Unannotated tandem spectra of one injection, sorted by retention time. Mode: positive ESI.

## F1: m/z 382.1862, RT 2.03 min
[131.0357 [15] | 145.0515 [15] | 159.0651 [100] | 164.1095 [35] | 272.0954 [19] | 304.1167 [22] | 318.1326 [20] | 322.1703 [23] | 350.1590 [52] | 382.1860 [62]]

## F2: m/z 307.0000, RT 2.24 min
[98.8559 [1] | 307.0016 [100]]

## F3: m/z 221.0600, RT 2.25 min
[108.0681 [5] | 185.0822 [16] | 186.0900 [49] | 187.0937 [5] | 221.0587 [100]]

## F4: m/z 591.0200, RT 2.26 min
[307.0016 [100] | 308.0043 [11] | 308.9985 [25]]

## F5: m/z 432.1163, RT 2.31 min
[135.1054 [2] | 142.8564 [2] | 150.0924 [2] | 253.1370 [5] | 254.1411 [18] | 255.1466 [3] | 286.1306 [18] | 325.8797 [2] | 336.6743 [2] | 432.1162 [100]]

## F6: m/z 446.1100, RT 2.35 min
[62.0289 [3] | 134.0974 [4] | 162.0935 [7] | 208.0361 [4] | 225.1402 [5] | 253.1365 [12] | 254.1400 [27] | 269.1314 [8] | 286.1346 [24] | 446.1054 [100]]

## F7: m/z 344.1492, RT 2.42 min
[102.0923 [20] | 198.0935 [8] | 212.9531 [6] | 240.1051 [19] | 266.0808 [44] | 298.1069 [100] | 299.1154 [14] | 312.1213 [62] | 313.1286 [8] | 344.1489 [74]]

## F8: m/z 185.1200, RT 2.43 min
[55.9348 [26] | 84.9597 [100] | 102.9702 [25] | 105.9347 [19] | 123.9455 [27] | 128.9508 [25] | 143.9968 [19] | 146.9614 [19] | 163.9402 [42] | 181.9507 [26]]

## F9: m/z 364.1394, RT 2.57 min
[188.1100 [5] | 189.1150 [28] | 216.1017 [100] | 217.1071 [25] | 218.1186 [11]]

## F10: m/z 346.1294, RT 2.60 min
[80.9903 [4] | 214.0893 [23] | 228.1055 [25] | 256.0998 [10] | 262.7486 [4] | 300.0856 [100] | 301.0883 [28] | 318.0965 [42]]

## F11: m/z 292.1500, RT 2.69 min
[66.0662 [6] | 84.9602 [7] | 218.1204 [9] | 228.1058 [36] | 246.1116 [100] | 247.1184 [12] | 274.1470 [24] | 275.1499 [7] | 276.1782 [8]]

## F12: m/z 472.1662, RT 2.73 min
[107.8874 [4] | 162.0929 [5] | 225.1420 [16] | 226.1489 [8] | 253.1362 [9] | 254.1439 [15] | 286.1343 [8] | 444.1736 [13] | 445.1801 [6] | 472.1655 [100]]

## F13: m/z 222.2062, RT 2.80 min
[113.9638 [36] | 141.9604 [35] | 155.9747 [66] | 156.9824 [25] | 159.9694 [34] | 176.9808 [86] | 177.9566 [37] | 194.9932 [14] | 199.9968 [100] | 200.9728 [66]]

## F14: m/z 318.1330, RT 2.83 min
[97.0651 [5] | 163.1001 [9] | 200.1090 [5] | 272.0961 [50] | 273.0981 [6] | 290.1017 [100] | 291.1082 [12] | 318.1335 [62]]

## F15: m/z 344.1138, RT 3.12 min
[194.9408 [14] | 212.9540 [6] | 217.9597 [7] | 298.0752 [6] | 316.0476 [5] | 316.0809 [100] | 317.0844 [24]]

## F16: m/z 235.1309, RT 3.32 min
[55.9349 [27] | 169.9330 [11] | 183.9123 [22] | 201.9229 [23] | 203.9384 [12] | 211.9305 [6] | 213.9227 [100] | 219.9368 [8] | 231.9332 [11] | 235.1306 [20]]

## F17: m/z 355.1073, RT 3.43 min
[243.0896 [16] | 244.0972 [10] | 257.1065 [20] | 259.1185 [100] | 260.1240 [9] | 305.0693 [84] | 306.0763 [19] | 308.9022 [10] | 313.8847 [8] | 333.8578 [25]]

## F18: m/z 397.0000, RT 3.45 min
[169.0645 [10] | 180.0345 [14] | 204.0324 [100] | 205.0379 [10] | 206.0319 [22] | 220.0270 [89] | 222.0241 [20] | 267.9932 [69] | 269.9902 [19] | 397.0037 [32]]

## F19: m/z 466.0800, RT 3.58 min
[108.0452 [12] | 155.0710 [26] | 156.0115 [62] | 156.0790 [74] | 170.0288 [9] | 236.0390 [7] | 243.0906 [24] | 246.1132 [9] | 310.0768 [28] | 466.0854 [100]]

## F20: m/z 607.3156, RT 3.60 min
[91.0548 [9] | 105.0710 [9] | 117.0709 [7] | 233.1353 [14] | 278.1897 [100] | 279.1925 [19]]

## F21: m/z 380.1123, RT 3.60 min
[60.0502 [5] | 93.9771 [5] | 181.1856 [6] | 312.1219 [100] | 313.1295 [25] | 315.8902 [9] | 334.1042 [75] | 335.8687 [33]]

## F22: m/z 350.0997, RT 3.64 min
[88.9028 [1] | 90.9772 [2] | 99.9473 [1] | 101.0604 [2] | 324.0859 [1] | 334.1091 [4] | 350.0995 [100]]

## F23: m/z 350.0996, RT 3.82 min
[50.1174 [5] | 59.4005 [6] | 71.8364 [7] | 117.4097 [7] | 124.6543 [7] | 272.6923 [9] | 305.1296 [10] | 334.1076 [8] | 350.0996 [100]]

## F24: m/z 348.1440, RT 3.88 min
[185.8542 [3] | 190.0887 [5] | 217.1111 [5] | 218.1204 [15] | 246.1155 [5] | 292.1209 [5] | 320.1176 [4] | 320.1531 [4] | 326.8813 [4] | 348.1443 [100]]

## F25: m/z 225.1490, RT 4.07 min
[84.9597 [77] | 114.9563 [26] | 117.9798 [59] | 143.9968 [42] | 158.0813 [22] | 161.9455 [24] | 161.9694 [94] | 162.0072 [100] | 163.0047 [31] | 225.1484 [68]]

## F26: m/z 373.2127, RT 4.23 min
[74.0966 [100] | 139.8656 [5] | 190.9866 [6] | 268.0958 [48] | 269.1045 [6] | 286.1115 [25] | 300.1263 [10] | 303.8999 [6] | 313.8856 [7] | 334.1060 [8]]

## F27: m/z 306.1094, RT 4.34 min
[84.9604 [4] | 95.0862 [4] | 154.8270 [3] | 192.9137 [4] | 202.8983 [16] | 210.9245 [4] | 220.9059 [67] | 238.9190 [12] | 243.9263 [18] | 306.1088 [100]]

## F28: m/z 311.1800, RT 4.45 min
[57.0703 [13] | 156.0787 [8] | 209.1171 [100] | 210.1242 [16] | 237.1118 [83] | 238.1159 [14] | 255.1265 [15] | 266.0805 [14] | 284.0962 [11] | 293.1759 [4]]

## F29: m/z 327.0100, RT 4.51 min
[98.9842 [100] | 174.9922 [16] | 263.9050 [17]]

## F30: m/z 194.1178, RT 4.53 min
[58.0660 [11] | 89.0606 [14] | 109.9599 [23] | 113.9637 [46] | 125.9641 [13] | 131.9744 [23] | 135.0442 [55] | 149.9615 [17] | 172.9776 [14] | 194.1206 [100]]

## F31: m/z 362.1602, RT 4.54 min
[57.0707 [10] | 149.0249 [4] | 228.0688 [3] | 232.1004 [3] | 232.1354 [3] | 274.1107 [10] | 302.1433 [3] | 306.1372 [4] | 334.1320 [4] | 362.1597 [100]]

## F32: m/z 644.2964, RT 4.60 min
[268.0962 [100] | 269.0995 [19] | 286.1066 [18] | 314.1376 [23] | 315.1409 [5] | 333.1113 [13] | 342.1171 [7] | 489.6781 [10]]

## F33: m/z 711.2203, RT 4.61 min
[316.0849 [16] | 334.0953 [5] | 370.0594 [5] | 398.0910 [100] | 399.0943 [24] | 416.1015 [29] | 417.1048 [7]]

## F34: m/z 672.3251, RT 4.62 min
[268.0962 [100] | 269.0994 [17] | 286.1065 [46] | 287.1097 [8] | 314.1376 [42] | 315.1408 [8]]

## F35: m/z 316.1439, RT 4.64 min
[268.0961 [15] | 269.0994 [100] | 270.1019 [28] | 286.1064 [9] | 287.1097 [55] | 288.1123 [16]]

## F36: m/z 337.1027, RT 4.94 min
[74.0573 [31] | 80.9485 [27] | 121.1026 [33] | 308.0918 [100] | 309.0954 [31] | 315.8907 [49]]

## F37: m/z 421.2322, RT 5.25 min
[57.0706 [2] | 86.0971 [6] | 146.9817 [40] | 184.0734 [31] | 203.0474 [9] | 221.0548 [11] | 264.2696 [2] | 321.1433 [27] | 322.1468 [2] | 421.2289 [100]]

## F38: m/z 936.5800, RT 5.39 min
[86.0973 [18] | 102.0924 [11] | 104.1071 [80] | 146.9817 [18] | 184.0736 [22] | 206.0564 [7] | 305.9467 [7] | 305.9793 [100] | 306.9814 [25] | 307.9853 [9]]

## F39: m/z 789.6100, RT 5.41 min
[86.0964 [10] | 124.9999 [5] | 184.0733 [100] | 185.0769 [13]]

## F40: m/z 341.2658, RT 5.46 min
[57.0709 [7] | 60.0454 [6] | 95.0867 [8] | 109.1030 [7] | 163.0779 [8] | 184.0769 [17] | 264.2739 [8] | 301.1464 [16] | 307.2637 [15] | 341.2663 [100]]

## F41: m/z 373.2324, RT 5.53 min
[90.9765 [89] | 184.0735 [5] | 327.2262 [100] | 328.2297 [22] | 373.2330 [21]]

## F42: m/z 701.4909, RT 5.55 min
[86.0973 [6] | 90.9765 [49] | 184.0733 [100] | 327.2263 [77] | 328.2291 [16] | 373.2321 [77] | 374.2359 [22]]

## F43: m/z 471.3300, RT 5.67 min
[57.0707 [7] | 59.0610 [7] | 90.9768 [6] | 95.0862 [9] | 171.0159 [10] | 282.1664 [6] | 320.9726 [7] | 391.3630 [8] | 444.8385 [6] | 471.3292 [100]]

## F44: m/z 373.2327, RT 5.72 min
[90.9766 [100] | 109.1020 [5] | 327.2259 [99] | 328.2361 [18] | 373.2348 [37]]

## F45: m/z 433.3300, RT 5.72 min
[70.0202 [2] | 83.9435 [2] | 95.0865 [3] | 184.0749 [2] | 232.2467 [2] | 355.2846 [4] | 387.3312 [12] | 389.3082 [10] | 433.3296 [100]]

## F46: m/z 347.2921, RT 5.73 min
[57.0705 [3] | 90.9771 [4] | 158.9660 [4] | 174.1292 [3] | 203.9780 [2] | 280.1924 [3] | 302.2490 [6] | 303.2717 [3] | 312.3574 [3] | 347.2919 [100]]

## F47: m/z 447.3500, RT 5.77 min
[90.9773 [19] | 91.0580 [8] | 107.9678 [22] | 130.8466 [5] | 327.7076 [5] | 384.8035 [5] | 401.3464 [23] | 403.3211 [8] | 406.3360 [18] | 447.3460 [100]]

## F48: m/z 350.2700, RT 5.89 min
[57.0705 [6] | 90.9773 [5] | 95.0860 [4] | 125.1350 [4] | 304.2599 [80] | 305.2119 [7] | 305.2682 [18] | 310.3134 [6] | 311.1300 [16] | 350.2668 [100]]

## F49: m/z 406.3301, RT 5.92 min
[57.0707 [13] | 71.0863 [11] | 86.0973 [14] | 90.9772 [6] | 184.0732 [100] | 262.2570 [13] | 264.2680 [24] | 360.3234 [48] | 361.3344 [14] | 406.3291 [51]]

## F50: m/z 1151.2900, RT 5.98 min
[73.0477 [26] | 91.0573 [100] | 285.0136 [20] | 299.0614 [29] | 300.0637 [11] | 301.0643 [21] | 355.0766 [20] | 357.0724 [24] | 359.0345 [18] | 361.0327 [23]]

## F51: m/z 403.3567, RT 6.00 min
[90.9766 [98] | 132.9881 [5] | 158.9641 [76] | 226.9548 [27] | 403.3556 [100]]

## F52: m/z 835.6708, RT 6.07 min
[71.0861 [5] | 86.0965 [92] | 146.9820 [100] | 158.9667 [6] | 184.0756 [17] | 226.9541 [8] | 322.0612 [4] | 652.6019 [29] | 653.6182 [15] | 654.6228 [5]]

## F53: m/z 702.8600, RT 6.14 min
[90.9766 [80] | 158.9639 [74] | 184.0750 [10] | 226.9312 [7] | 226.9512 [100] | 294.9406 [7] | 362.9357 [5] | 383.6723 [4] | 437.4324 [5]]

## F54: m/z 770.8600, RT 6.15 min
[86.0968 [11] | 90.9765 [34] | 158.9642 [38] | 184.0735 [100] | 226.9519 [69] | 362.9296 [6]]

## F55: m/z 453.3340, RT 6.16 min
[59.0611 [10] | 80.9487 [21] | 82.9454 [8] | 87.0445 [6] | 90.9767 [33] | 158.9657 [8] | 181.9515 [6] | 187.0366 [100] | 413.2714 [10] | 453.3347 [43]]

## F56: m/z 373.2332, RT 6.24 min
[90.9766 [100] | 158.9658 [6] | 327.2261 [66] | 328.2342 [15]]

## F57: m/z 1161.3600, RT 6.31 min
[73.0473 [10] | 91.0573 [100] | 167.0577 [30] | 237.0787 [58] | 239.0977 [12] | 285.0128 [27] | 299.0611 [45] | 355.0684 [57] | 356.0756 [13] | 359.0335 [33]]

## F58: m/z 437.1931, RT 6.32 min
[57.0704 [5] | 64.9811 [5] | 90.9772 [22] | 158.9658 [9] | 325.2172 [8] | 388.9954 [7] | 437.1930 [100]]

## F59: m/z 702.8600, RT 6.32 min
[90.9765 [68] | 158.9639 [64] | 226.9306 [6] | 226.9512 [100] | 294.9413 [14] | 362.9318 [12]]

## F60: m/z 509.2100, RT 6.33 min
[89.0601 [14] | 90.9765 [100] | 99.9058 [6] | 133.0876 [11] | 327.2259 [77] | 328.2352 [28] | 373.2311 [66] | 374.2414 [23] | 417.8747 [7]]

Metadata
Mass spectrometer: Q Exactive
Preparation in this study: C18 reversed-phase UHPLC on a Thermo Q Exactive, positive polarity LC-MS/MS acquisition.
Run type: standard
Method: C18 RP-UHPLC, positive mode, Q Exactive
Dataset: ONR HumanStudy
Tags: Sleep
